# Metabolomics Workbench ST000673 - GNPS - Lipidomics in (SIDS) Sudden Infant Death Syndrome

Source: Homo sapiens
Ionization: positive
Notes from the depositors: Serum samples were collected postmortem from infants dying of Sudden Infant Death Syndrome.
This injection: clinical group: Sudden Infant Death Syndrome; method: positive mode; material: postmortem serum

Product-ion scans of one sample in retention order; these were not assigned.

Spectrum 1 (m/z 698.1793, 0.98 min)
tall (over 30%): 638.1597 698.1777 | medium (5 to 30%): 521.1404 594.1685 656.1680 | short (up to 5%): 498.1498 579.1469 601.4715

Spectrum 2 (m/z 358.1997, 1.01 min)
tall (over 30%): 256.9660 341.0944 358.2033 | medium (5 to 30%): 91.0558 149.0253 173.1307 281.2248 309.2069 313.1412 323.2511 341.2376 341.2754 | short (up to 5%): 59.0632 88.1137 98.9737 165.0740 167.0861 191.1375 205.0867 207.1004 215.0302 229.0448 247.0497 274.9709 316.9979 323.2132 341.1818 341.2083

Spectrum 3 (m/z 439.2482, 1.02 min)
tall (over 30%): 119.0857 261.1092 439.2532 | medium (5 to 30%): 133.0665 215.1744 338.1986 350.2947 368.3129 386.3114 403.3423 404.3162 422.3280 422.3533 | short (up to 5%): 93.0712 111.0416 115.0536 117.0713 136.0385 183.1168 421.2025 421.2793 422.2547

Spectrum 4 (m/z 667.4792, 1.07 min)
tall (over 30%): 570.4625 667.4780 | medium (5 to 30%): 650.4127 658.9602 | short (up to 5%): 59.0506 89.0603 115.1102 133.0828 145.1208 147.1004 159.1376 191.1271 203.1637 252.1875 263.1903 285.7265 307.2119 337.2347 403.3053 409.2769 437.1830 512.3752 516.3550 543.3609 553.4357 607.3192 659.4625 665.3447

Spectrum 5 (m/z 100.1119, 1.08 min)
tall (over 30%): 55.0572 83.0872 100.1141 | short (up to 5%): 53.0421 58.0723 59.0636

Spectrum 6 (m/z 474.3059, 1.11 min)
tall (over 30%): 457.2788 474.3020 | medium (5 to 30%): 257.1726 377.3253 394.3510 | short (up to 5%): 119.0860 171.1007 343.2464

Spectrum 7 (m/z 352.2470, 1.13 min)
tall (over 30%): 74.0983 335.2786 352.2498 | medium (5 to 30%): 185.1486 | short (up to 5%): 89.0606 133.0886 171.1373 195.1194 195.1322 273.2405 279.0934 292.1788 317.2052

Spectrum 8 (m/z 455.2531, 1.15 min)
tall (over 30%): 59.0626 455.2509 | medium (5 to 30%): 119.0854 133.0646 419.3591 446.8328 | short (up to 5%): 88.1118 205.1721 223.1768 319.2646 383.3403 402.3421 414.2760 437.3216

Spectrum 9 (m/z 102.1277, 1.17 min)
tall (over 30%): 60.0478 102.1294 | medium (5 to 30%): 58.0689 60.0850 74.0985 | short (up to 5%): 72.0821

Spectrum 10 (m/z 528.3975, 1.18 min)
tall (over 30%): 493.3896 511.3938 528.3940 | medium (5 to 30%): 59.0527 159.1422 177.1112 339.2906 363.2937 371.2165 387.2825 439.3528 457.3637 475.3779 511.2979 519.8801 | short (up to 5%): 89.0612 114.0903 119.0866 279.2364 345.2854 386.2863 393.2990 405.3680 415.2158 433.3696 451.3753 475.2881 493.3579

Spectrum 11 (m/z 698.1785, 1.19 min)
tall (over 30%): 638.1584 698.1796 | medium (5 to 30%): 521.1395 594.1666 656.1739 | short (up to 5%): 498.1498 579.1432

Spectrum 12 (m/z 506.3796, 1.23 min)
tall (over 30%): 59.0536 161.1183 392.3418 392.3502 407.3259 433.1226 471.3482 489.2359 489.3320 489.3646 497.8562 | medium (5 to 30%): 89.0549 103.0720 137.0989 159.1040 159.1372 165.0895 175.1303 205.1427 328.7559 339.2255 392.3250 409.3637 457.2693 465.2188 489.1672 497.8752 498.3643

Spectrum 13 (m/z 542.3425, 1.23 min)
tall (over 30%): 483.2483 | medium (5 to 30%): 88.1134 100.1142 133.0866 146.9806 249.1124 337.2735 359.2527 371.2270 525.1816 525.4020 | short (up to 5%): 86.0967 89.0609 133.0662 177.1113 231.1043 291.1618 425.2236 507.4229 524.3923

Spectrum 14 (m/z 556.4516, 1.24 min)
tall (over 30%): 503.4082 521.4196 539.4276 | medium (5 to 30%): 379.2867 391.3562 467.3869 485.3967 556.4479 | short (up to 5%): 223.1707 263.2347 343.2639 361.2744 371.2273 375.3625 393.3744 405.3741 457.4078

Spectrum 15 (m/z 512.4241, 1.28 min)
tall (over 30%): 327.2018 441.3705 459.3831 477.3924 495.4034 512.4164 | medium (5 to 30%): 133.0848 367.3547 377.3246 395.3182 417.3678 423.3657 431.3890 | short (up to 5%): 89.0616 283.1712 289.2669 305.2505 313.2566 315.2628 317.2510 335.2555 345.2757 347.2984 349.3448 359.2932 361.3080 395.3539 453.1524

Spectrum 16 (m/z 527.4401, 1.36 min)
tall (over 30%): 527.4411 | medium (5 to 30%): 59.0628 113.0969 386.2792 468.2779 | short (up to 5%): 97.0739 100.1145 104.1064 133.0875 145.0963 173.0241 219.1768 328.2109 342.1836 355.2688 385.2713 424.2635 425.1550 430.3130 467.2849 491.3031 507.1525 509.2712 509.2883 509.3247 510.3793

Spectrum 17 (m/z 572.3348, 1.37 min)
tall (over 30%): 184.0728 572.3317 | short (up to 5%): 88.1131 113.0951 125.0008 179.1512 239.1550 295.2215 295.2308 512.2892 519.4042 537.4091 554.2949 555.3388 555.4053 555.4346

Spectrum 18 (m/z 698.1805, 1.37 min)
tall (over 30%): 638.1587 698.1759 | medium (5 to 30%): 521.1411 594.1680 656.1655 | short (up to 5%): 498.1455 579.1469

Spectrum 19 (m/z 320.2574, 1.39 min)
tall (over 30%): 320.2565 | medium (5 to 30%): 119.0877 285.1252 285.1848 303.1907 303.2197 303.2416 | short (up to 5%): 55.0586 87.0458 97.0630 98.9760 102.1299 123.0784 131.0789 149.1274 158.9953 165.1057 175.1049 200.0559 279.1734 285.1621 285.2170

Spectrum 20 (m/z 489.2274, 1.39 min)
tall (over 30%): 59.0634 392.3480 472.2926 489.2273 | medium (5 to 30%): 409.3690 416.2111 433.1279 454.3954 472.4003 | short (up to 5%): 105.0674 119.0805 119.0883 120.0842 135.0851 195.1215 211.1310 281.1320 285.2003 297.1150 328.1838 369.1750 383.1393 392.3099 415.2074 418.3647 429.1612 434.3654 471.3480

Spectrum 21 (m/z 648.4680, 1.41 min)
tall (over 30%): 527.3568 613.4283 631.4393 648.4644 | medium (5 to 30%): 257.1743 271.1895 343.2469 357.2625 441.2837 | short (up to 5%): 171.1019 185.1172 315.2161 566.3201 631.1877

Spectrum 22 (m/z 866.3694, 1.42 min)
tall (over 30%): 638.1544 866.3633 | medium (5 to 30%): 521.1373 594.1652 656.1650

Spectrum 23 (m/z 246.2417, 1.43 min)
tall (over 30%): 211.1311 229.1438 246.2441 | medium (5 to 30%): 55.0554 101.0610 105.0681 129.0564 133.1003 135.1099 137.0577 151.0773 169.0862 193.1255 193.1559 229.1091 229.1225 229.1837 | short (up to 5%): 67.0584 81.0691 83.0862 109.0634 111.0420 135.0804 147.0605 147.0716 147.1127 157.1323 186.0639

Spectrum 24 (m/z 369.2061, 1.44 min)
tall (over 30%): 119.0869 268.1683 369.2060 | medium (5 to 30%): 159.1181 202.1336 267.1633 310.1791 327.0793 328.1829 328.2016 351.3038 352.2119 | short (up to 5%): 59.0675 107.0863 133.0686 135.0836 155.0840 171.1219 197.1283 221.1949 243.0968 249.1138 251.1921 309.1856 327.1659 327.1953

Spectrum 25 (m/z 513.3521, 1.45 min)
tall (over 30%): 496.4024 513.3508 | medium (5 to 30%): 442.3805 460.3845 478.3884 | short (up to 5%): 133.0892 134.0856 215.1720 263.2337 317.2483 327.1958 327.2129 328.2091 334.2770 349.1927 350.3494 360.2896 368.3570 371.1956 385.1867 396.3579 398.1935 418.3693 432.3964 453.1562 453.1735 495.3365 496.2802

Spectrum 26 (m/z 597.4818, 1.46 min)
tall (over 30%): 59.0638 517.3477 | medium (5 to 30%): 319.2379 457.3656 496.3714 535.3015 535.3411 537.3024 537.3575 544.4610 562.4339 580.1760 580.3449 | short (up to 5%): 184.0665 318.2085 478.2635 494.1256 496.3478 535.3212 553.2848

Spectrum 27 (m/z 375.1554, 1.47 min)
tall (over 30%): 157.1022 173.0558 225.0872 375.1578 | medium (5 to 30%): 141.0684 142.0773 | short (up to 5%): 59.0627 119.0840 129.0708 133.0708 133.1074 160.1194 274.1660 316.2903 358.2150

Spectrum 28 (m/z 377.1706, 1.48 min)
tall (over 30%): 317.1790 377.1704 | medium (5 to 30%): 159.1170 256.9637 | short (up to 5%): 119.0901 133.0638 158.1045 272.1656 294.1556 309.1843 318.1914 342.2682

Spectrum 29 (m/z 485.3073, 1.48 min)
tall (over 30%): 485.3057 | medium (5 to 30%): 119.0892 189.1606 367.1904 399.2419 425.1502 450.3650 468.2426 468.4001 | short (up to 5%): 59.0639 88.1103 171.1014 229.1366 261.1117 263.1299 282.2488 283.1174 291.2230 333.1657 384.2509 408.3631 414.3546 422.3874 427.1507 432.3501 432.3700 467.3976 468.3242

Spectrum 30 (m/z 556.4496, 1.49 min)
tall (over 30%): 371.2280 521.4195 539.4279 556.4422 | medium (5 to 30%): 133.0861 177.1120 379.2839 391.3573 405.3728 485.3980 503.4093 | short (up to 5%): 89.0610 221.1423 223.1694 343.2642 361.2752 375.3628 393.3709 457.4056 467.3893
